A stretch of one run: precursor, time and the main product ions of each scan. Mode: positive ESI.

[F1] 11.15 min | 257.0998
#M/Z	Abund
257.1006	100
175.0601	12
60.0509	12
255.1530	9
144.1376	9
128.1690	8
201.2296	8
159.0774	8
214.0467	7
255.1933	7

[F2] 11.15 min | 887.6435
#M/Z	Abund
455.3118	100
456.3150	27
762.4996	16
430.9022	16
226.9495	14
265.9643	12
484.2867	12
95.0820	12
457.3271	11
547.2897	11

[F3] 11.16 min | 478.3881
#M/Z	Abund
441.3024	100
149.0235	70
478.3855	62
459.2834	51
141.1387	43
177.1131	42
292.1562	40
228.0852	38
439.1522	36
471.5337	36

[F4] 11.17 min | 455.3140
#M/Z	Abund
455.3122	100
453.2339	6
289.0965	5
233.2218	5
295.0741	5
441.3306	5
239.1539	5
171.0046	4
296.2716	4
253.0614	4

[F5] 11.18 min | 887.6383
#M/Z	Abund
455.3114	100
456.3170	28
226.9484	11
815.5298	9
270.9763	9
884.5456	9
303.6841	7
165.0138	6
231.0841	6
294.9340	6

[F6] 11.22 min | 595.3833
#M/Z	Abund
595.3796	100
525.2824	31
592.2952	10
127.0405	10
467.3039	10
388.8959	9
173.0809	9
591.3223	8
178.1284	8
527.2855	8

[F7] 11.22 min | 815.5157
#M/Z	Abund
815.5136	100
678.9111	14
455.3098	13
812.5801	11
197.0820	10
813.4470	10
226.9414	10
195.1038	9
813.5001	9
422.2921	9

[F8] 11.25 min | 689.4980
#M/Z	Abund
547.4694	100
551.5008	49
548.4753	34
549.4849	25
237.2215	23
552.5039	21
257.0941	17
282.2717	15
226.9465	13
238.2257	13

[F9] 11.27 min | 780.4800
#M/Z	Abund
780.4809	100
490.2568	20
434.1951	17
226.9458	13
634.8718	12
146.9797	11
147.1115	11
245.1013	10
778.4612	10
647.9633	10

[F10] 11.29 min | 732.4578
#M/Z	Abund
732.4514	100
413.2037	26
299.1980	25
478.2301	21
167.9810	17
729.4617	17
591.5347	16
185.9888	15
435.1740	13
728.4577	12

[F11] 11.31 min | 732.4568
#M/Z	Abund
732.4541	100
299.1897	30
413.2033	20
478.2287	20
184.0690	18
167.9773	15
728.4690	14
589.5125	13
226.9467	12
689.4069	12

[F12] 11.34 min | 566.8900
#M/Z	Abund
362.9236	100
226.9490	76
430.9141	69
227.9525	49
158.9602	41
565.3313	30
294.9325	25
565.3873	25
145.9632	20
564.3781	20

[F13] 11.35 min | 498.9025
#M/Z	Abund
226.9484	100
158.9596	22
455.3073	20
430.9125	16
362.9216	10
457.3327	8
175.0169	8
187.8873	8
158.0197	8
343.1399	7

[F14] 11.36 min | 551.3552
#M/Z	Abund
551.3535	100
288.1911	18
481.2644	16
270.1800	16
549.3526	13
549.8280	13
548.3873	12
183.0076	11
387.6606	11
396.9452	11

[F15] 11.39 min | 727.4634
#M/Z	Abund
727.4589	100
589.5223	15
685.4293	11
725.5126	11
226.9449	10
686.4290	8
622.3994	7
611.2267	7
725.6461	6
441.2381	6

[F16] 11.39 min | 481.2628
#M/Z	Abund
481.2601	100
441.2932	24
442.2931	8
479.2422	8
331.9940	6
147.0855	6
209.1174	6
478.2264	6
292.1587	5
412.1637	5

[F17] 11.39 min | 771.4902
#M/Z	Abund
771.4847	100
226.9506	41
498.8988	25
706.4348	20
566.8930	20
769.4945	18
195.0018	17
707.4412	14
430.9113	14
362.9280	11

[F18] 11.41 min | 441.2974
#M/Z	Abund
441.2946	100
438.2370	25
275.1066	11
336.7125	9
439.2483	9
351.2027	8
304.9681	8
437.2637	8
135.0060	8
327.2256	7

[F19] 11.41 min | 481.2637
#M/Z	Abund
481.2630	100
442.3024	14
441.2968	10
121.0617	8
411.7354	8
200.0957	6
478.3656	6
149.0027	6
241.2225	6
184.1018	6

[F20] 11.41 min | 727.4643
#M/Z	Abund
727.4564	100
686.4340	24
685.4423	14
164.0093	13
590.5206	12
563.4895	11
725.6454	9
248.9848	8
680.4599	8
329.2046	8

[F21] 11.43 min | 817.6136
#M/Z	Abund
815.5132	100
817.6055	82
577.5192	30
455.3171	22
559.2863	19
294.9473	12
200.9524	10
362.9272	10
553.3699	10
203.1046	10

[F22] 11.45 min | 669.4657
#M/Z	Abund
669.4696	100
667.4028	59
226.9494	26
667.7806	18
273.1811	11
283.2665	11
401.9299	11
513.0433	10
598.4221	10
137.0683	10

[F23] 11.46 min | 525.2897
#M/Z	Abund
525.2892	100
522.5987	16
523.6040	15
184.8941	9
463.4452	7
468.7761	7
327.1975	7
341.1823	7
505.7594	7
325.0632	6

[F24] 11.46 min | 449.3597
#M/Z	Abund
449.3583	100
381.2917	14
447.1852	11
447.2946	8
447.2216	8
382.9937	7
141.1621	6
381.2201	6
446.2775	6
447.7870	6

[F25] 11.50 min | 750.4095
#M/Z	Abund
709.3792	100
711.3783	51
710.3819	48
712.3809	19
713.3806	6

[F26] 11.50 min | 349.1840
#M/Z	Abund
349.1825	100
347.1252	6
156.9034	5
160.1310	5
347.1608	5
159.1520	4
272.9896	3
218.1759	3
310.1703	3
340.3770	3

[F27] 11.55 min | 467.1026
#M/Z	Abund
467.1000	100
265.9607	20
463.7774	11
465.2325	8
464.3034	8
464.2740	5
464.3714	5
193.0020	4
275.1631	4
427.2809	4

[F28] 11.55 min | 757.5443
#M/Z	Abund
757.5389	100
713.3835	48
712.3809	41
755.4476	31
184.0691	26
754.5287	18
122.0939	16
753.5324	13
714.3842	13
239.2359	11

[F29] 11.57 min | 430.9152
#M/Z	Abund
226.9512	100
429.3226	39
158.9653	17
429.2729	14
176.8348	10
366.9471	8
312.2980	8
224.0580	8
350.3313	8
370.7761	8

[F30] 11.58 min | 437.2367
#M/Z	Abund
437.2357	100
435.2613	11
435.2222	7
215.0896	6
252.8725	6
327.0570	5
435.1920	5
315.1809	5
149.0262	5
229.0683	5

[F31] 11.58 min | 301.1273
#M/Z	Abund
301.1257	100
283.1670	14
299.2245	9
158.9390	8
143.8531	8
162.9982	7
228.0576	7
240.2288	7
185.8855	7
255.2150	7

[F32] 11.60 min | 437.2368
#M/Z	Abund
437.2347	100
434.2083	7
193.1247	6
385.1504	6
353.8863	6
435.2781	6
301.9809	6
252.8687	5
349.1821	5
373.2405	5

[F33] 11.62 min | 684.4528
#M/Z	Abund
684.4438	100
547.4693	89
164.0094	24
521.4558	20
548.4822	20
682.4949	14
71.0236	11
165.0167	11
614.3495	11
681.5168	11

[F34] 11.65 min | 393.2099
#M/Z	Abund
393.2101	100
391.3248	7
149.0225	5
219.1121	5
226.9535	5
346.7767	4
248.9604	4
272.1364	4
224.1178	4
227.2023	3

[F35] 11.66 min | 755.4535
#M/Z	Abund
711.3806	100
712.3831	55
710.3836	35
755.4543	22
713.3813	10
695.3475	8
694.3485	6
709.3825	6
184.0739	5
752.4117	5

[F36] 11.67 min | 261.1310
#M/Z	Abund
261.1310	100
175.0614	10
259.1559	4
259.1087	4
209.9010	3
259.2170	3
147.0688	2
175.0903	2
210.8505	2
146.0667	2

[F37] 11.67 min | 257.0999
#M/Z	Abund
257.0982	100
175.0649	10
60.0061	9
176.0710	8
172.0730	8
162.0369	8
177.1128	8
219.8017	8
195.1205	7
186.0891	7

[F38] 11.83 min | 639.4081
#M/Z	Abund
639.4083	100
226.9491	11
469.2069	8
637.5394	6
637.3605	6
637.3135	6
364.9338	6
362.9270	5
607.3868	5
222.1412	5

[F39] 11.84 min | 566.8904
#M/Z	Abund
226.9500	100
158.9650	67
362.9288	56
294.9378	49
430.9122	42
564.6141	38
363.9297	25
565.3334	23
432.9215	17
76.9019	16

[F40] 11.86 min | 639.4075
#M/Z	Abund
639.4068	100
243.1240	9
226.9469	9
637.3908	8
570.3182	8
569.3126	7
553.3002	7
228.1358	6
432.9120	6
469.9217	6

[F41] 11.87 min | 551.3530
#M/Z	Abund
551.3535	100
481.2614	22
129.9857	13
215.0926	8
549.3251	7
295.1253	7
294.1042	7
200.0905	7
540.3519	7
213.9066	6

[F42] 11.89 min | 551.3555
#M/Z	Abund
551.3530	100
481.2610	29
485.2798	9
503.2407	9
491.4488	8
314.7994	8
549.3425	8
292.9654	8
474.2539	8
464.2804	7

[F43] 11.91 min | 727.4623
#M/Z	Abund
727.4548	100
685.4335	40
686.4367	32
725.4422	11
590.5192	10
657.3740	10
725.6147	9
413.1989	9
687.4393	9
589.5171	9

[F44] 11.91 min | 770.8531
#M/Z	Abund
226.9516	100
195.0029	58
498.9015	54
158.9649	44
362.9320	37
430.9141	37
566.8917	35
227.9514	25
570.1727	24
634.8712	24

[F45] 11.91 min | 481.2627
#M/Z	Abund
481.2615	100
441.2927	10
479.2464	9
188.1002	6
185.0807	6
320.1777	6
347.3436	6
121.0706	6
478.3360	6
395.7372	6

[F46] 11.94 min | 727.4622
#M/Z	Abund
727.4592	100
685.4380	82
686.4401	40
687.4381	13
420.8910	7
589.5269	7
255.0850	6
596.3945	6
688.4498	6
706.4595	6

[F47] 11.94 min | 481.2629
#M/Z	Abund
481.2610	100
441.3001	28
219.1563	12
226.2108	11
353.3211	11
135.0110	10
237.0111	10
151.0307	9
215.0928	9
402.8544	9

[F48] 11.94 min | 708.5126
#M/Z	Abund
495.2661	100
708.5120	80
663.4503	79
439.2066	44
496.2733	42
664.4600	23
607.3911	19
440.2120	19
551.3298	18
706.1528	17

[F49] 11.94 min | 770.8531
#M/Z	Abund
226.9510	100
158.9629	47
498.9033	28
430.9103	26
195.0005	22
768.5361	15
706.4155	14
362.9203	14
196.0054	13
108.0782	12

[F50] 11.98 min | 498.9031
#M/Z	Abund
226.9508	100
158.9658	39
362.9308	28
433.1673	14
294.9431	14
455.3202	12
256.2394	10
265.9743	9
430.9069	8
291.9752	7

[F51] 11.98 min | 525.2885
#M/Z	Abund
525.2847	100
522.5981	17
523.2626	13
184.8370	11
226.9461	9
523.5952	9
232.1350	9
518.7913	9
253.0864	8
423.9942	8

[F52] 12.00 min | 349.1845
#M/Z	Abund
349.1827	100
347.1593	7
327.3916	6
308.7917	5
214.9612	4
160.1302	4
309.9921	4
347.2489	4
218.1727	4
257.2628	4

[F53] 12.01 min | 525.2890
#M/Z	Abund
525.2878	100
523.5981	18
522.6068	14
455.3040	14
523.3094	13
486.2622	12
231.0813	11
404.8971	11
510.4997	11
247.2051	10

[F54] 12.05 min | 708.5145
#M/Z	Abund
495.2657	100
708.5096	96
663.4536	74
551.3282	54
664.4567	44
496.2685	40
439.2022	28
552.3318	20
607.3894	19
665.4587	10

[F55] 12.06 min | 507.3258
#M/Z	Abund
507.3273	100
437.2377	24
438.2360	11
194.9759	10
300.9923	10
505.3327	10
80.0335	10
213.1128	10
505.1934	9
243.1178	9

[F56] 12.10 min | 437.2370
#M/Z	Abund
437.2344	100
435.2301	12
434.1951	8
219.2002	6
435.2779	6
435.3651	6
251.0333	5
325.9820	5
435.1534	5
434.3195	5

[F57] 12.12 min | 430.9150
#M/Z	Abund
226.9503	100
158.9628	28
429.3140	17
415.2537	7
362.9257	6
428.3601	6
294.9379	5
227.9514	5
387.2607	5
58.0235	4

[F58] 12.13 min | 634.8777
#M/Z	Abund
226.9496	100
362.9261	51
430.9124	29
158.9620	25
364.9275	24
569.3186	22
294.9329	21
498.9008	19
500.9106	18
158.9388	17

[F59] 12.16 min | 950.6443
#M/Z	Abund
288.1940	100
286.1783	67
289.2005	24
287.1829	22
288.2908	13
947.5935	13
226.9459	12
284.1675	11
289.0711	10
287.1080	10

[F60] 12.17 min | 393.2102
#M/Z	Abund
393.2090	100
391.1912	10
316.0014	6
258.9639	6
63.0509	6
267.7821	5
158.9644	5
325.2357	5
390.2552	5
172.1907	4

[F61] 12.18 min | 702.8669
#M/Z	Abund
495.2661	100
663.4553	69
430.9150	44
439.2044	38
226.9534	36
551.3235	29
566.8984	25
607.4000	22
362.9247	20
563.4991	19

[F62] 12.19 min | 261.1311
#M/Z	Abund
261.1303	100
259.1176	5
161.0129	4
64.0136	4
174.8588	3
259.0792	3
109.9185	3
144.1852	3
45.9758	3
127.0406	3

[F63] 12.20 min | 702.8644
#M/Z	Abund
495.2639	100
663.4525	67
551.3276	57
430.9140	47
226.9513	38
607.3951	26
362.9250	22
498.9066	19
439.2003	19
158.9609	16

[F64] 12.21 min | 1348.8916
#M/Z	Abund
685.4316	100
686.4415	55
1348.8879	24
687.4528	15
455.0967	11
634.7621	10
722.8848	9
430.9327	9
668.2013	9
1213.7433	9

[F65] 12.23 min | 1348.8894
#M/Z	Abund
685.4317	100
686.4350	40
687.4315	13
1348.8826	8
684.9529	7
538.0972	6
554.9161	6
697.9174	6
537.9113	5
226.9503	5

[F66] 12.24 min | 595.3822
#M/Z	Abund
595.3797	100
592.4449	9
525.2946	8
564.2681	8
593.3140	7
465.2155	7
214.1190	7
321.1752	7
355.2605	7
481.1772	7

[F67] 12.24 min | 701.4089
#M/Z	Abund
430.9124	100
701.4041	76
226.9502	55
158.9621	41
563.5008	33
566.8863	27
498.9027	19
362.9276	19
698.4902	16
564.4968	15

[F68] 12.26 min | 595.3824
#M/Z	Abund
595.3824	100
525.2878	22
226.9507	20
592.4343	13
593.3937	9
547.2653	8
593.3461	8
507.6032	7
593.4460	7
496.8020	6

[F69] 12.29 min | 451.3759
#M/Z	Abund
451.3751	100
381.2981	15
449.2023	13
202.1928	12
347.1100	11
382.3031	10
449.2617	9
200.1046	8
226.9473	8
375.1992	8

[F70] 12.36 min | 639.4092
#M/Z	Abund
639.4079	100
569.3058	11
158.9589	10
637.4501	9
637.3964	8
467.2343	7
636.9278	7
567.3107	7
199.0895	7
533.9459	7

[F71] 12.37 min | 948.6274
#M/Z	Abund
288.1936	100
286.1792	80
289.2002	18
287.1802	15
809.8578	11
285.0921	10
430.9157	9
287.1122	8
288.2863	8
265.9560	8

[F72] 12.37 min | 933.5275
#M/Z	Abund
271.0765	100
273.1646	27
272.1971	26
274.1791	25
270.1846	25
226.9496	25
929.7314	19
273.0928	17
200.9496	15
272.1606	12

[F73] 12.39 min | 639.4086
#M/Z	Abund
639.4080	100
570.3180	13
265.9581	9
569.3018	9
431.9179	9
636.3965	9
362.9372	8
507.3040	7
521.3189	7
525.2058	7

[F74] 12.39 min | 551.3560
#M/Z	Abund
551.3532	100
481.2549	26
549.3503	12
466.2333	8
475.3120	8
549.4489	7
137.0251	7
171.0670	7
210.1201	7
263.2395	7

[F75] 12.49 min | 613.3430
#M/Z	Abund
613.3393	100
226.9479	14
611.2956	12
159.9646	10
377.1991	10
201.9529	9
522.7841	9
337.2326	9
474.9406	9
283.2537	8

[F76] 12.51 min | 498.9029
#M/Z	Abund
226.9513	100
362.9237	37
158.9647	31
294.9410	18
455.3138	12
228.9570	9
464.2077	9
497.3375	9
317.1799	9
393.4251	9

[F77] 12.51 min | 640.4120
#M/Z	Abund
640.4105	100
569.3067	31
637.4480	17
633.9310	14
135.0016	14
637.3871	14
468.2892	13
311.2968	13
442.2547	13
638.3488	13

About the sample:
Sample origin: Pseudomonas
Mass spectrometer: maXis
Preparation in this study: Bacterial cultures extracted with ethyl acetate or methanol; LC-MS on a maXis qTOF.
Run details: extract: methanol
Study: Pseudomonas Isolates HumanLung CF
